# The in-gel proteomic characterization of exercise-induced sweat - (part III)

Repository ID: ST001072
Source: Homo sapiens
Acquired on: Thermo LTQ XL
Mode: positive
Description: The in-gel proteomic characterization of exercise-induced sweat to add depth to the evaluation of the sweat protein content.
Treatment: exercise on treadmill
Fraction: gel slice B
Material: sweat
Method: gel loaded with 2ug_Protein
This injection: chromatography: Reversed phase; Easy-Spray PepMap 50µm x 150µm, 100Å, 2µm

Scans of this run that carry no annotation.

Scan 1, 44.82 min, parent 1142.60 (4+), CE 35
758.53 19
836.79 31
839.37 20
845.58 18
932.53 35
958.94 28
998.81 19
1045.64 38
1110.85 20
1169.37 21
1201.77 27
1212.93 21
1251.43 25
1289.17 25
1338.10 23
1380.77 20
1437.20 49
1438.05 100

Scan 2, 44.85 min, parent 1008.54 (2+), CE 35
601.51 13
758.51 25
780.12 14
836.91 88
845.43 24
932.56 55
933.66 17
951.44 100
971.59 44
990.97 16
991.90 17
1045.72 51
1046.71 13
1084.59 26
1171.68 13
1201.81 43
1202.79 21
1314.82 20

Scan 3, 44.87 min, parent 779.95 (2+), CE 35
480.22 15
514.40 26
551.30 21
601.70 23
627.44 17
658.11 25
664.39 19
666.34 28
714.56 13
744.34 14
751.37 36
758.54 24
761.41 59
762.45 100
771.28 19
845.54 15
932.56 55
1045.70 39

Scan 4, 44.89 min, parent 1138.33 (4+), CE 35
758.33 44
845.53 46
932.59 73
951.22 45
953.39 51
958.96 59
1031.64 48
1045.66 79
1063.96 47
1120.74 45
1123.98 44
1201.54 64
1253.47 57
1428.80 52
1429.52 78
1437.18 48
1438.04 100
1439.90 47

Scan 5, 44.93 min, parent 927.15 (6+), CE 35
758.54 46
780.05 41
854.04 42
858.48 45
882.14 37
900.26 60
904.00 94
911.19 31
968.24 32
972.84 41
1110.53 50
1129.84 48
1138.28 38
1144.20 55
1157.63 35
1181.93 33
1196.75 38
1201.24 100

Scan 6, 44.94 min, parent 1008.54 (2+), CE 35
758.54 25
780.33 17
836.83 100
845.54 21
932.59 56
933.68 16
951.17 59
951.78 53
971.50 38
991.02 23
991.90 12
1045.65 53
1046.76 18
1084.65 24
1201.77 44
1202.86 21
1314.92 17
1315.93 11

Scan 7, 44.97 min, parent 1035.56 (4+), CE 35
758.49 27
836.78 37
932.59 40
951.36 45
953.35 50
959.24 100
1009.40 26
1019.69 25
1020.81 30
1110.41 24
1116.27 32
1201.16 31
1202.08 44
1248.76 30
1265.79 30
1429.47 24
1437.46 41
1438.35 56

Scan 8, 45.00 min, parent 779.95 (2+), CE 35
514.41 44
601.40 32
627.46 26
658.14 44
664.36 24
666.49 24
667.47 22
751.51 33
758.46 43
761.41 56
762.38 100
763.34 27
771.26 30
845.50 26
932.58 87
933.60 29
1045.65 63
1046.61 24

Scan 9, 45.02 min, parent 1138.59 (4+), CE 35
836.61 41
932.69 35
951.32 58
958.83 58
1045.55 49
1063.41 44
1119.67 50
1120.85 69
1123.16 82
1202.01 42
1207.16 38
1253.26 33
1259.15 39
1428.42 44
1429.31 46
1437.68 100
1438.65 40
1439.79 34

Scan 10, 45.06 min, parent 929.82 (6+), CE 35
758.48 96
854.06 37
858.60 66
882.23 30
903.55 61
907.02 82
911.43 32
960.85 61
998.55 37
1037.46 30
1110.66 37
1133.36 41
1138.73 36
1144.36 62
1162.01 34
1183.45 61
1200.98 68
1205.31 100

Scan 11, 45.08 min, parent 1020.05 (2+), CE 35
489.30 39
602.41 35
701.53 33
830.53 40
849.50 21
906.01 16
943.53 33
995.53 29
1002.42 52
1044.80 65
1337.84 16
1338.81 17
1355.90 100
1419.57 15
1437.62 26
1469.86 29
1550.68 33
1584.89 22

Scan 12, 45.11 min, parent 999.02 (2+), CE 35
767.04 19
782.59 100
848.36 31
913.58 30
932.60 23
942.07 31
942.73 14
952.92 15
967.42 40
981.81 40
983.45 27
1067.50 22
1084.51 19
1106.97 14
1175.82 21
1197.49 33
1215.57 24
1532.79 52
